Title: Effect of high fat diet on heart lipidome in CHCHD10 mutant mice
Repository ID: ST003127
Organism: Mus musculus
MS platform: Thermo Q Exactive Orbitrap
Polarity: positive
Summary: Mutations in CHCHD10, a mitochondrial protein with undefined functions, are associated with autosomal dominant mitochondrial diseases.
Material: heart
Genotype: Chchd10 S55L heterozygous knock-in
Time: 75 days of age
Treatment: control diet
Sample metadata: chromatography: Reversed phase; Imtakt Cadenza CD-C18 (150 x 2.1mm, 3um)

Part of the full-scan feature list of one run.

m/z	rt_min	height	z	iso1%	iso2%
482.405	20.70	3.2e5	-	-	-
802.572	20.72	2.7e6	1	47	-
872.636	20.72	6.6e5	1	64	41
833.655	20.72	3.9e5	-	-	-
775.669	20.74	1.7e6	1	41	-
854.605	20.74	1.5e6	1	66	-
819.694	20.74	1.3e6	1	47	-
1182.791	20.74	1.1e6	-	-	-
871.734	20.74	3.5e5	-	-	-
802.677	20.76	9.6e5	-	-	-
874.698	20.76	7.7e5	1	48	-
642.545	20.78	4.2e6	1	49	-
625.517	20.78	8.0e5	-	-	-
871.618	20.78	2.0e5	-	-	-
385.273	20.80	3.5e6	1	22	-
588.557	20.80	3.4e6	1	48	-
839.698	20.80	2.5e6	1	55	19
770.651	20.80	1.1e6	1	44	-
345.327	20.80	8.5e5	-	-	-
1165.763	20.80	7.3e5	1	112	-
823.659	20.80	4.8e5	-	-	-
807.141	20.80	4.2e5	-	-	-
569.540	20.82	1.8e6	-	-	-
846.620	20.82	1.8e6	1	55	64
647.501	20.82	6.4e5	1	50	-
648.554	20.82	6.3e5	1	60	-
645.544	20.82	6.2e5	1	49	-
651.535	20.82	5.4e5	-	-	-
647.630	20.82	4.4e5	-	-	-
587.549	20.82	4.2e5	-	-	-
668.561	20.84	1.8e6	1	54	24
706.573	20.84	1.0e6	1	33	-
896.636	20.84	5.9e5	-	-	-
695.517	20.84	3.5e5	-	-	-
806.570	20.84	3.3e5	-	-	-
845.720	20.84	3.1e5	-	-	-
732.586	20.86	3.0e6	1	47	16
1198.088	20.86	1.4e6	1	53	-
822.653	20.86	1.1e6	2	86	-
598.541	20.86	7.3e5	1	31	-
890.659	20.86	6.4e5	-	-	-
918.758	20.86	6.2e5	1	78	-
1183.796	20.86	4.9e5	-	-	-
1022.750	20.86	3.8e5	-	-	-
633.616	20.86	3.6e5	-	-	-
609.533	20.88	1.6e6	-	-	-
810.151	20.88	1.1e6	-	-	-
877.640	20.88	8.7e5	1	70	-
996.733	20.88	7.5e5	1	46	-
732.625	20.88	7.2e5	-	-	-
1197.085	20.88	4.6e5	-	-	-
910.600	20.88	3.6e5	-	-	-
1121.995	20.88	3.2e5	-	-	-
762.637	20.90	6.5e5	1	50	-
886.586	20.90	4.0e5	-	-	-
796.666	20.90	3.8e5	-	-	-
712.610	20.90	3.1e5	-	-	-
673.514	20.90	3.0e5	-	-	-
923.607	20.90	2.1e5	-	-	-
894.627	20.92	1.4e6	1	49	-
784.615	20.92	4.9e5	-	-	-
1173.768	20.92	4.8e5	-	-	-
773.588	20.92	2.7e5	-	-	-
794.607	20.92	2.7e5	-	-	-
867.609	20.92	2.6e5	-	-	-
735.572	20.92	2.4e5	-	-	-
797.622	20.92	2.3e5	-	-	-
626.235	20.92	2.2e5	-	-	-
568.566	20.94	2.1e6	1	40	7
778.571	20.94	1.4e6	1	48	-
864.645	20.94	1.2e6	1	57	-
603.533	20.94	6.0e5	1	45	-
904.681	20.94	5.0e5	1	62	-
532.439	20.94	3.1e5	-	-	-
893.622	20.94	2.5e5	-	-	-
1188.749	20.94	2.5e5	-	-	-
836.169	20.94	2.3e5	-	-	-
615.496	20.96	6.3e5	1	42	-
590.547	20.96	4.6e5	1	58	-
921.645	20.96	4.4e5	-	-	-
717.542	20.98	5.2e5	1	66	-
997.308	20.98	4.0e5	1	85	54
996.310	20.98	3.7e5	-	-	-
631.470	20.98	2.5e5	-	-	-
800.553	20.98	2.4e5	-	-	-
738.624	20.98	2.4e5	-	-	-
653.550	21.00	4.5e6	1	50	14
665.490	21.00	2.3e6	1	43	15
712.585	21.00	1.3e6	1	63	-
669.544	21.00	1.1e6	1	41	-
635.540	21.00	7.2e5	-	-	-
771.636	21.00	5.6e5	1	42	-
742.618	21.00	4.9e5	1	35	-
697.588	21.00	3.1e5	-	-	-
832.621	21.00	2.7e5	-	-	-
790.534	21.00	2.2e5	-	-	-
707.501	21.02	4.1e6	1	47	-
675.532	21.02	3.5e6	1	48	11
609.524	21.02	1.7e6	-	-	-
341.305	21.02	1.0e6	1	23	-
311.237	21.02	6.3e5	1	32	-
902.699	21.02	4.4e5	1	66	-
1050.772	21.02	3.4e5	1	71	-
733.517	21.02	2.9e5	-	-	-
681.686	21.02	2.1e5	-	-	-
664.578	21.04	8.1e5	1	23	-
828.647	21.04	7.3e5	-	-	-
474.402	21.04	2.4e5	-	-	-
602.548	21.06	2.4e6	1	40	8
806.605	21.06	2.0e6	1	55	-
800.616	21.06	1.4e6	-	-	-
624.556	21.06	1.2e6	1	44	14
850.632	21.06	7.6e5	-	-	-
650.571	21.06	7.3e5	1	36	-
629.512	21.06	6.5e5	1	49	-
828.588	21.06	6.4e5	1	50	-
822.598	21.06	3.9e5	1	51	-
785.232	21.06	2.9e5	-	-	-
664.623	21.06	2.5e5	-	-	-
766.535	21.06	2.0e5	-	-	-
667.526	21.08	3.3e6	1	53	-
709.516	21.08	1.3e6	1	45	-
632.597	21.08	1.1e6	1	44	-
683.501	21.08	1.1e6	-	-	-
758.603	21.08	9.5e5	1	52	-
612.592	21.08	6.7e5	1	48	100
654.579	21.08	6.0e5	1	50	-
894.693	21.08	5.4e5	1	57	-
793.555	21.08	3.7e5	-	-	-
782.649	21.08	3.0e5	1	72	-
931.690	21.08	2.7e5	1	82	-
658.488	21.08	2.3e5	-	-	-
715.593	21.08	2.2e5	-	-	-
796.582	21.10	2.7e6	1	43	-
770.566	21.10	1.7e6	1	44	-
818.564	21.10	7.0e5	1	53	-
909.707	21.10	6.5e5	1	59	-
756.634	21.10	5.0e5	1	46	38
655.527	21.10	3.8e5	1	46	-
634.575	21.10	3.5e5	-	-	-
745.622	21.10	2.9e5	-	-	-
685.435	21.10	2.5e5	-	-	-
693.661	21.10	2.1e5	-	-	-
1130.125	21.12	4.1e6	1	86	30
624.642	21.12	2.9e6	1	48	11
609.604	21.12	2.5e6	1	29	-
623.619	21.12	2.4e6	-	-	-
603.522	21.12	2.2e6	1	39	-
1152.107	21.12	1.7e6	1	84	31
982.715	21.12	1.4e6	1	52	-
824.616	21.12	1.3e6	-	-	-
960.733	21.12	1.2e6	1	63	21
838.681	21.12	1.2e6	1	31	-
610.627	21.12	1.1e6	1	55	-
310.310	21.12	6.8e5	-	-	-
282.279	21.12	6.6e5	1	24	-
720.672	21.12	3.5e5	-	-	-
877.686	21.12	3.1e5	-	-	-
721.675	21.12	2.6e5	-	-	-
922.654	21.12	2.5e5	-	-	-
633.579	21.12	2.1e5	-	-	-
1171.141	21.14	4.9e5	1	72	-
623.500	21.14	3.7e5	1	41	-
876.683	21.14	3.4e5	-	-	-
1193.123	21.14	3.2e5	1	91	-
630.617	21.14	3.0e5	-	-	-
769.422	21.14	2.9e5	-	-	-
309.326	21.14	2.5e5	-	-	-
694.717	21.14	2.5e5	-	-	-
903.542	21.14	2.3e5	-	-	-
782.605	21.15	2.5e6	-	-	-
792.669	21.15	1.5e6	1	58	16
848.637	21.15	1.3e6	1	51	-
387.289	21.15	7.6e5	1	25	-
618.545	21.15	5.6e5	1	35	-
1158.783	21.15	5.2e5	1	83	-
744.589	21.15	3.8e5	1	56	-
874.733	21.15	3.8e5	1	59	-
764.639	21.15	2.9e5	-	-	-
707.702	21.15	2.6e5	-	-	-
804.646	21.17	1.8e6	1	52	-
849.681	21.17	1.0e6	1	49	15
1136.802	21.17	5.5e5	1	81	-
553.389	21.17	4.1e5	-	-	-
794.606	21.17	2.4e5	1	57	-
393.297	21.17	2.1e5	-	-	-
650.618	21.19	3.0e5	1	48	-
698.592	21.21	7.9e5	1	55	-
736.541	21.21	2.3e5	-	-	-
830.662	21.23	3.7e6	1	55	-
833.709	21.23	1.3e6	1	62	16
880.676	21.23	8.9e5	1	58	-
800.652	21.23	3.8e5	-	-	-
855.692	21.23	2.7e5	-	-	-
1100.789	21.23	2.5e5	1	71	-
839.638	21.25	3.1e6	1	57	19
766.655	21.25	2.6e6	1	54	15
822.622	21.25	1.6e6	1	63	-
774.637	21.25	1.1e6	1	47	-
811.664	21.25	1.0e6	1	70	-
